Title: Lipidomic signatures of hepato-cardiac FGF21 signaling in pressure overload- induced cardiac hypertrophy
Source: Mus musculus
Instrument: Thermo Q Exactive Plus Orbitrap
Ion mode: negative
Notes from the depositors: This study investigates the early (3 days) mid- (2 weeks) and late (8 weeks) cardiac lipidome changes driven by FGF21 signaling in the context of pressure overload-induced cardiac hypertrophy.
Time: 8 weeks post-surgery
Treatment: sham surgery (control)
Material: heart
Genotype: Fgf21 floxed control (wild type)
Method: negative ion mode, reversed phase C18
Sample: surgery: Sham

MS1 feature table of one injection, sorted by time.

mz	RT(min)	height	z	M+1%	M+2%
224.9951	14.55	7.1e4	-	-	-
385.0314	14.55	6.6e4	-	-	-
210.8478	14.56	2.1e5	-	-	-
1012.7753	14.56	1.7e5	1	63	-
238.9321	14.56	8.2e4	-	-	-
304.8662	14.56	6.7e4	-	-	-
312.1677	14.56	6.2e4	-	-	-
481.0131	14.57	6.9e4	-	-	-
1038.7919	14.57	6.6e4	1	85	-
307.0025	14.58	7.3e4	-	-	-
517.0312	14.58	6.9e4	-	-	-
283.0014	14.60	1.0e5	-	-	-
235.9306	14.60	8.3e4	-	-	-
1493.9502	14.61	2.1e5	1	92	46
611.0346	14.61	7.2e4	-	-	-
569.0245	14.61	6.5e4	-	-	-
567.0285	14.61	6.2e4	-	-	-
274.9960	14.61	6.1e4	-	-	-
621.0384	14.61	6.0e4	-	-	-
353.0248	14.62	9.3e4	-	-	-
245.0042	14.62	7.4e4	-	-	-
397.0112	14.62	6.3e4	-	-	-
513.0365	14.62	6.1e4	-	-	-
176.8583	14.63	2.4e5	-	-	-
771.4800	14.65	9.1e4	2	127	-
212.9973	14.66	8.3e4	-	-	-
395.0353	14.66	6.5e4	-	-	-
582.5305	14.70	6.2e4	-	-	-
192.8554	14.72	3.8e5	-	-	-
180.8551	14.72	3.4e5	-	-	-
214.8508	14.72	3.4e5	-	-	-
161.9124	14.72	3.2e5	-	-	-
179.8561	14.72	3.2e5	-	-	-
211.8493	14.72	3.1e5	-	-	-
170.8321	14.72	3.1e5	-	-	-
214.8458	14.72	3.1e5	-	-	-
197.8513	14.72	2.9e5	-	-	-
203.8774	14.72	2.7e5	-	-	-
208.8484	14.72	2.7e5	-	-	-
206.8784	14.72	2.7e5	-	-	-
209.8799	14.72	2.5e5	-	-	-
173.8813	14.72	2.4e5	-	-	-
163.8391	14.72	2.2e5	-	-	-
168.8351	14.72	2.2e5	-	-	-
197.8071	14.72	2.1e5	-	-	-
165.8362	14.72	2.0e5	-	-	-
181.8562	14.72	2.0e5	-	-	-
218.8752	14.72	1.9e5	-	-	-
184.8577	14.72	1.9e5	-	-	-
218.8774	14.72	1.8e5	-	-	-
211.8462	14.72	1.7e5	-	-	-
195.8100	14.72	1.7e5	-	-	-
178.8554	14.72	1.7e5	-	-	-
212.8451	14.72	1.6e5	-	-	-
1056.8013	14.72	1.5e5	1	84	-
239.8682	14.72	1.5e5	-	-	-
172.8291	14.72	1.5e5	-	-	-
177.9075	14.72	1.4e5	-	-	-
153.8673	14.72	1.2e5	-	-	-
237.8674	14.72	1.1e5	-	-	-
410.1625	14.72	1.1e5	-	-	-
199.8042	14.72	1.1e5	-	-	-
152.8854	14.72	1.1e5	-	-	-
233.8694	14.72	1.1e5	-	-	-
234.8197	14.72	1.0e5	-	-	-
213.8464	14.72	9.1e4	-	-	-
197.9056	14.72	8.9e4	-	-	-
509.0244	14.72	6.0e4	-	-	-
219.8748	14.73	3.5e5	-	-	-
195.8543	14.73	3.0e5	-	-	-
696.6521	14.73	2.1e5	-	-	-
249.8919	14.73	1.9e5	-	-	-
236.8686	14.73	1.4e5	-	-	-
216.8479	14.73	1.1e5	-	-	-
220.8725	14.73	9.3e4	-	-	-
297.2438	14.73	6.2e4	-	-	-
1469.9499	14.78	2.2e5	1	112	-
293.1797	14.78	1.2e5	-	-	-
549.0376	14.78	6.9e4	-	-	-
332.9985	14.78	6.5e4	-	-	-
268.9857	14.80	6.7e4	-	-	-
708.6519	14.81	2.8e5	1	55	-
463.0228	14.81	9.5e4	-	-	-
467.0340	14.82	6.3e4	-	-	-
701.5848	14.82	6.0e4	-	-	-
747.4801	14.83	3.7e5	2	85	-
176.8581	14.83	1.3e5	-	-	-
389.0062	14.83	6.2e4	-	-	-
779.5816	14.84	7.7e4	-	-	-
230.9879	14.85	6.8e4	-	-	-
491.0538	14.85	6.0e4	-	-	-
363.0293	14.86	6.2e4	-	-	-
709.6478	14.86	6.1e4	-	-	-
445.0320	14.87	1.0e5	-	-	-
415.0216	14.87	9.1e4	-	-	-
381.0202	14.87	9.1e4	-	-	-
843.5935	14.87	8.8e4	1	68	-
527.0350	14.87	7.6e4	-	-	-
623.0544	14.87	7.5e4	-	-	-
401.0427	14.87	6.7e4	-	-	-
629.0255	14.87	6.2e4	-	-	-
417.0007	14.87	6.2e4	-	-	-
335.0141	14.87	6.2e4	-	-	-
158.8918	14.88	2.8e5	-	-	-
839.6202	14.88	8.1e4	-	-	-
445.0121	14.88	6.1e4	-	-	-
327.1917	14.90	7.2e4	-	-	-
164.9957	14.90	6.1e4	-	-	-
762.6013	14.91	2.5e5	-	-	-
859.5888	14.91	2.2e5	-	-	-
607.0231	14.91	6.4e4	-	-	-
179.8561	14.92	2.2e5	-	-	-
211.8463	14.92	1.2e5	-	-	-
184.8577	14.92	1.1e5	-	-	-
289.0118	14.92	8.4e4	-	-	-
206.8784	14.92	7.9e4	-	-	-
641.0452	14.92	6.8e4	-	-	-
209.8799	14.92	6.5e4	-	-	-
335.8567	14.92	6.4e4	-	-	-
332.8558	14.92	6.1e4	-	-	-
206.8501	14.94	3.0e5	-	-	-
245.8947	14.94	2.8e5	-	-	-
207.8778	14.94	1.9e5	-	-	-
214.8458	14.94	1.7e5	-	-	-
244.8971	14.94	1.4e5	-	-	-
181.8562	14.94	1.3e5	-	-	-
242.8234	14.94	1.3e5	-	-	-
205.8771	14.94	1.2e5	-	-	-
742.6331	14.94	7.5e4	-	-	-
365.0248	14.94	7.2e4	-	-	-
605.0267	14.94	6.0e4	-	-	-
210.8480	14.95	3.7e5	-	-	-
176.8584	14.95	2.9e5	-	-	-
213.8464	14.95	9.9e4	-	-	-
1395.9341	14.95	8.6e4	1	108	-
248.9956	14.95	6.2e4	-	-	-
397.2272	14.99	7.8e4	-	-	-
477.0380	14.99	7.7e4	-	-	-
495.0289	14.99	7.7e4	-	-	-
725.6422	15.01	2.0e5	1	58	-
265.1559	15.01	7.0e4	-	-	-
729.6162	15.02	3.4e5	-	-	-
746.6156	15.02	2.4e5	1	24	-
1469.9476	15.02	2.3e5	1	83	-
473.2830	15.02	1.9e5	-	-	-
573.0571	15.03	6.6e4	-	-	-
331.0028	15.03	6.5e4	-	-	-
581.5270	15.04	1.5e5	-	-	-
513.0192	15.04	7.1e4	-	-	-
709.6474	15.04	7.1e4	-	-	-
332.9984	15.04	6.2e4	-	-	-
722.6680	15.05	1.1e5	-	-	-
577.0320	15.05	7.6e4	-	-	-
413.0260	15.05	6.9e4	-	-	-
483.0456	15.05	6.6e4	-	-	-
399.0104	15.07	7.4e4	-	-	-
531.0101	15.07	6.2e4	-	-	-
158.8918	15.08	2.2e5	-	-	-
547.0218	15.08	7.8e4	-	-	-
391.0024	15.08	6.3e4	-	-	-
663.0481	15.08	6.1e4	-	-	-
509.0444	15.09	7.1e4	-	-	-
581.0442	15.09	6.3e4	-	-	-
736.4882	15.11	8.8e4	2	62	-
230.9882	15.11	6.6e4	-	-	-
693.0385	15.11	6.0e4	-	-	-
212.9973	15.12	8.5e4	-	-	-
748.4876	15.12	8.3e4	2	78	-
481.0132	15.12	8.1e4	-	-	-
573.0373	15.12	6.6e4	-	-	-
481.3329	15.12	6.5e4	-	-	-
541.0510	15.12	6.4e4	-	-	-
639.0292	15.12	6.1e4	-	-	-
563.0163	15.13	6.5e4	-	-	-
381.2326	15.14	7.5e4	-	-	-
587.0355	15.15	6.9e4	-	-	-
176.9970	15.17	8.5e4	-	-	-
525.0191	15.17	7.0e4	-	-	-
245.0041	15.17	7.0e4	-	-	-
659.0360	15.19	6.6e4	-	-	-
425.1105	15.19	6.2e4	-	-	-
176.8583	15.20	3.4e5	-	-	-
199.8502	15.20	1.5e5	-	-	-
335.8566	15.20	1.3e5	-	-	-
742.6329	15.20	8.8e4	-	-	-
192.8554	15.20	7.9e4	-	-	-
172.8886	15.20	7.0e4	-	-	-
335.0141	15.20	6.6e4	-	-	-
531.0273	15.20	6.2e4	-	-	-
244.8971	15.22	4.0e5	-	-	-
217.8777	15.22	1.5e5	-	-	-
198.9035	15.22	1.4e5	-	-	-
190.8583	15.22	9.7e4	-	-	-
171.8842	15.22	7.9e4	-	-	-
197.8071	15.22	7.9e4	-	-	-
238.9321	15.22	6.8e4	-	-	-
158.8919	15.23	2.8e5	-	-	-
247.8923	15.23	1.1e5	-	-	-
195.8100	15.23	8.2e4	-	-	-
268.9858	15.23	7.1e4	-	-	-
